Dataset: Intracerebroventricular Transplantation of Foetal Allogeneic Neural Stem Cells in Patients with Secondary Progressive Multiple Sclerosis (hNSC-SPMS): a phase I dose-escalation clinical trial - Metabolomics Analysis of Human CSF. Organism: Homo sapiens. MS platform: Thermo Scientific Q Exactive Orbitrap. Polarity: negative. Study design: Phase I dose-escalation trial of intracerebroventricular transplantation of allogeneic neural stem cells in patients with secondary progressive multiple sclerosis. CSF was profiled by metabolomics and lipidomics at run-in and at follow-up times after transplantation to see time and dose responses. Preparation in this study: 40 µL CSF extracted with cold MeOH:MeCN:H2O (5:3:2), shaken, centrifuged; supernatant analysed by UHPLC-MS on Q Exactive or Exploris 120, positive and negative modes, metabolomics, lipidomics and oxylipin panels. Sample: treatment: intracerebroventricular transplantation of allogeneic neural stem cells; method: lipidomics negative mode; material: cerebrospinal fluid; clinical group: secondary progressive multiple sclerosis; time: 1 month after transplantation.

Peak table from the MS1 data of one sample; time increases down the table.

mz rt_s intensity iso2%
139.050 246 6.8e3 -
365.219 247 1.0e4 -
594.376 247 1.0e4 -
184.134 247 7.5e3 -
285.271 247 7.1e3 -
302.198 247 7.0e3 -
680.551 247 6.8e3 -
990.838 247 1.1e4 -
265.156 247 9.3e3 -
135.055 247 9.0e3 -
144.066 247 3.0e4 -
159.077 247 1.9e4 -
222.988 247 1.1e4 -
169.086 247 8.9e3 -
164.963 248 1.2e4 -
220.014 248 9.5e3 -
226.108 248 7.9e3 -
242.140 248 9.4e3 -
448.065 248 8.2e3 -
357.015 248 7.6e3 -
371.157 249 1.1e4 -
152.082 249 1.0e4 -
270.146 249 9.4e3 -
146.866 249 8.1e3 -
253.156 249 8.5e3 -
956.864 250 8.5e3 -
143.082 250 6.9e3 -
231.135 250 2.6e4 -
454.172 250 9.9e3 -
131.070 250 7.9e3 -
217.119 251 1.7e4 -
202.108 251 1.4e4 -
279.164 251 8.7e3 -
672.101 251 8.4e3 -
219.114 251 6.8e3 -
292.026 251 1.0e4 -
391.192 251 1.0e4 -
214.108 251 9.7e3 -
554.347 251 8.9e3 -
646.132 251 8.2e3 -
232.965 252 2.3e4 -
172.993 252 8.6e3 -
188.082 252 7.5e3 -
223.109 252 9.3e3 -
194.981 252 9.1e3 -
702.337 252 8.2e3 -
373.063 252 1.1e4 -
234.125 252 1.1e4 -
475.384 252 8.9e3 -
524.082 252 8.7e3 -
265.156 252 8.3e3 -
239.159 252 7.8e3 -
191.082 253 9.8e3 -
245.106 253 9.4e3 -
139.050 253 8.4e3 -
142.086 253 7.3e3 -
196.097 253 1.1e4 -
196.109 253 8.6e3 -
223.376 254 2.0e4 -
222.679 254 1.2e4 -
1016.855 254 1.1e4 -
954.862 254 4.8e4 -
199.046 254 1.1e4 -
594.376 255 1.3e4 -
989.835 255 1.3e4 -
270.216 255 8.7e3 -
259.122 255 8.7e3 -
454.209 255 7.3e3 -
330.292 256 1.1e4 -
773.635 256 1.1e4 -
375.043 256 1.1e4 -
194.093 256 8.7e3 -
300.044 256 8.4e3 -
407.266 257 4.6e4 -
195.077 257 9.7e3 -
207.011 257 1.8e4 -
527.257 257 1.6e4 -
215.093 257 9.9e3 -
672.101 257 9.9e3 -
298.157 257 7.3e3 -
953.859 258 6.6e4 -
467.287 258 3.5e4 -
471.300 258 2.1e4 -
220.014 258 1.1e4 -
956.862 258 1.1e4 -
449.295 258 8.5e3 -
548.425 258 1.4e4 -
704.599 258 1.2e4 -
188.971 258 7.2e3 -
719.345 259 1.7e4 -
365.165 259 1.6e4 -
365.219 259 1.3e4 -
159.102 259 1.0e4 -
207.139 259 8.1e3 -
329.289 259 5.4e4 -
293.180 259 2.5e4 -
379.004 259 1.2e4 -
534.355 259 1.2e4 -
394.982 259 8.6e3 -
715.039 259 8.2e3 -
339.200 260 5.0e4 -
955.863 260 2.4e4 -
154.933 260 1.6e4 -
165.058 260 1.6e4 -
408.268 260 1.2e4 -
554.347 260 1.2e4 -
615.297 260 9.9e3 -
605.447 260 9.3e3 -
596.102 260 8.7e3 -
194.981 260 7.6e3 -
239.202 260 7.3e3 -
182.929 260 1.1e5 -
305.198 260 7.9e4 -
291.200 260 6.3e4 -
239.077 260 4.9e4 -
152.936 260 2.1e4 -
443.243 260 1.8e4 -
196.842 260 1.2e4 -
212.948 260 1.0e4 -
167.019 260 8.7e3 -
643.576 260 7.9e3 -
171.888 261 3.1e4 -
547.423 261 2.9e4 -
535.411 261 1.7e4 -
391.306 261 1.5e4 -
359.150 261 1.1e4 -
144.869 261 7.9e3 -
391.192 261 7.7e3 -
468.289 261 1.0e4 -
441.253 261 8.6e3 -
139.006 261 4.2e4 -
511.234 261 1.9e4 -
281.125 261 1.6e4 -
717.614 261 1.1e4 -
282.252 261 9.7e3 -
172.993 261 8.0e3 -
297.153 262 3.7e4 -
223.376 262 1.5e4 -
391.317 262 1.5e4 -
170.910 262 1.3e4 -
705.572 262 1.2e4 -
520.393 262 9.9e3 -
425.277 262 9.5e3 -
397.245 262 1.5e4 -
197.930 262 1.3e4 -
271.941 262 1.3e4 -
454.209 262 1.1e4 -
418.974 262 7.5e3 -
441.018 262 6.9e3 -
1097.956 263 1.4e4 -
357.142 263 1.1e4 -
664.984 263 1.1e4 -
787.674 263 1.1e4 -
269.013 263 9.4e3 -
156.990 263 9.3e3 -
220.014 263 9.2e3 -
524.081 263 9.0e3 -
200.129 263 7.5e3 -
390.313 263 1.2e5 -
572.113 263 2.1e4 -
326.188 263 1.8e4 -
1027.896 263 1.5e4 -
285.271 263 1.1e4 -
762.395 263 9.3e3 -
245.984 263 8.2e3 -
165.837 263 4.3e4 -
164.839 263 2.5e4 -
503.202 263 1.4e4 -
582.378 263 1.0e4 -
243.953 263 9.3e3 -
449.098 263 9.1e3 -
199.108 263 8.8e3 -
495.216 263 8.6e3 -
243.899 264 6.8e4 -
242.176 264 5.9e4 -
126.904 264 3.4e4 -
210.931 264 3.3e4 -
245.895 264 3.0e4 -
489.250 264 2.8e4 -
567.007 264 2.7e4 -
162.842 264 2.5e4 -
375.294 264 2.4e4 -
211.953 264 2.3e4 -
485.004 264 2.1e4 -
168.913 264 1.9e4 -
200.904 264 1.8e4 -
309.175 264 1.5e4 -
478.217 264 1.3e4 -
306.201 264 1.2e4 -
500.978 264 1.1e4 -
1098.959 264 1.1e4 -
208.109 264 1.1e4 -
194.981 264 1.0e4 -
433.121 264 1.0e4 -
277.185 264 9.1e4 -
288.031 264 7.7e4 -
301.145 264 7.2e4 -
198.907 264 5.1e4 -
184.927 264 5.0e4 -
437.209 264 3.8e4 -
211.929 264 3.4e4 -
216.880 264 2.6e4 -
511.359 264 2.1e4 -
524.112 264 2.0e4 -
212.928 264 1.8e4 -
646.132 264 1.3e4 -
307.195 264 1.3e4 -
187.884 264 1.2e4 -
743.381 264 8.6e3 -
155.910 265 3.4e4 -
157.907 265 2.9e4 -
573.110 265 2.5e4 -
191.858 265 2.0e4 -
761.391 265 1.8e4 -
229.930 265 9.8e3 -
310.926 265 7.1e3 -
311.169 265 9.0e4 -
247.014 265 1.3e4 -
237.029 265 1.0e4 -
207.139 265 1.0e4 -
1267.146 265 7.0e3 -
222.952 266 2.2e4 -
502.209 266 1.5e4 -
215.093 266 7.6e3 -
163.840 266 4.2e4 -
360.977 266 1.1e4 -
200.173 266 9.4e3 -
171.066 266 8.3e3 -
187.133 266 7.9e3 -
469.030 267 2.9e4 -
181.952 267 1.7e4 -
166.835 267 1.2e4 -
215.129 267 8.6e3 -
238.948 267 8.6e3 -
477.214 268 3.7e4 -
236.977 268 2.5e4 -
312.173 268 1.9e4 -
633.036 268 1.5e4 -
265.947 268 1.4e4 -
137.027 268 1.4e4 -
389.292 268 1.3e4 -
340.204 268 1.0e4 -
250.156 268 1.0e4 -
680.551 268 9.6e3 -
448.065 268 9.5e3 -
453.206 268 3.2e4 -
574.110 268 1.1e4 -
387.098 268 1.1e4 -
285.271 268 1.1e4 -
337.945 268 7.8e3 -
128.034 268 7.7e3 -
288.996 269 2.6e4 -
173.885 269 2.3e4 -
167.834 269 1.8e4 -
454.172 269 1.3e4 -
289.032 269 1.2e4 -
156.102 269 8.2e3 -
231.090 269 7.0e3 -
551.033 269 2.1e4 -
403.001 269 2.1e4 -
649.010 269 1.4e4 -
429.124 269 1.0e4 -
270.252 269 8.9e3 -
305.216 269 2.1e4 -
239.159 269 1.2e4 -
425.277 269 1.1e4 -
357.015 269 8.3e3 -
490.254 270 1.2e4 -
473.219 270 1.1e4 -
177.103 270 1.0e4 -
453.169 270 4.4e4 -
263.950 270 3.9e4 -
447.135 270 2.0e4 -
701.334 270 2.0e4 -
385.173 270 7.5e3 -
156.990 271 9.3e3 -
672.101 271 9.1e3 -
179.955 271 3.5e4 -
206.974 271 3.4e4 -
166.993 271 3.3e4 -
647.130 271 1.5e4 -
187.884 271 1.1e4 -
554.347 271 9.8e3 -
199.108 271 8.6e3 -
715.040 271 8.6e3 -
245.984 271 8.3e3 -
191.082 271 8.0e3 -
325.185 271 7.9e4 -
183.930 271 1.8e4 -
306.201 271 1.0e4 -
282.252 271 9.2e3 -
204.114 271 8.0e3 -
526.253 272 6.5e4 -
225.926 272 5.6e4 -
421.187 272 5.5e4 -
343.192 272 1.9e4 -
193.854 272 1.3e4 -
169.086 272 9.9e3 -
200.173 272 9.6e3 -
519.297 272 2.0e4 -
243.180 272 1.1e4 -
615.297 272 8.7e3 -
173.081 273 8.6e3 -
181.053 273 1.6e4 -
237.950 273 1.3e4 -
273.979 273 1.2e4 -
162.019 273 9.3e3 -
171.077 273 8.5e3 -
186.886 274 6.8e3 -
417.193 274 5.3e4 -
227.108 274 4.8e4 -
417.323 274 2.1e4 -
223.375 274 2.0e4 -
567.297 274 1.7e4 -
438.177 274 1.4e4 -
209.085 274 1.3e4 -
408.268 274 1.0e4 -
167.019 274 8.8e3 -
672.101 274 8.8e3 -
490.254 274 8.0e3 -
375.182 274 7.5e4 -
582.981 274 1.3e4 -
413.223 274 9.6e3 -
300.044 274 9.6e3 -
227.973 274 9.2e3 -
433.121 274 9.2e3 -
164.071 274 7.7e3 -
441.253 274 7.1e3 -
501.206 275 3.7e4 -
455.202 275 1.4e4 -
292.204 275 1.2e4 -
292.062 275 9.4e3 -
214.189 275 8.9e3 -
859.707 275 8.8e3 -
292.026 275 8.5e3 -
803.439 275 6.7e3 -
320.998 276 1.6e4 -
659.323 276 9.0e3 -
762.395 276 8.8e3 -
387.027 276 5.9e4 -
455.166 276 1.6e4 -
418.196 276 1.5e4 -
359.150 276 9.3e3 -
241.119 276 7.9e3 -
199.097 276 7.8e3 -
413.155 276 5.6e4 -
702.338 276 9.4e3 -
156.102 276 9.2e3 -
695.300 276 8.7e3 -
773.635 276 8.1e3 -
275.045 276 7.6e3 -
265.148 277 6.0e4 -
535.412 277 1.2e4 -
215.093 277 7.7e3 -
284.162 277 1.0e4 -
196.098 277 8.7e3 -
159.905 277 7.3e3 -
388.177 277 6.9e3 -
520.393 278 7.6e3 -
218.876 278 1.5e4 -
159.102 278 1.0e4 -
215.129 278 6.9e3 -
223.376 279 1.1e4 -
387.098 279 9.8e3 -
412.162 279 4.3e4 -
299.259 279 1.5e4 -
357.015 279 8.3e3 -
534.355 279 7.7e3 -
145.086 279 7.4e3 -
463.235 279 2.0e4 -
205.090 279 1.6e4 -
479.256 279 1.5e4 -
233.155 279 1.1e4 -
282.252 279 9.4e3 -
574.110 279 9.0e3 -
201.113 279 7.6e3 -
221.067 280 1.2e4 -
270.146 280 8.9e3 -
238.948 280 7.7e3 -
422.191 280 1.7e4 -
290.969 280 1.3e4 -
195.933 281 3.5e4 -
189.861 281 2.7e4 -
193.854 281 9.1e3 -
173.081 281 8.9e3 -
187.108 281 7.5e3 -
347.974 281 9.0e3 -
205.961 282 2.0e4 -
178.942 282 1.6e4 -
189.984 282 1.3e4 -
322.953 282 8.4e3 -
395.069 282 7.8e3 -
192.958 282 1.2e5 -
176.980 282 1.2e5 42
219.977 282 9.1e4 -
224.032 282 6.8e4 -
334.971 282 4.7e4 43
194.955 282 4.5e4 -
361.990 282 3.0e4 -
190.859 282 2.3e4 -
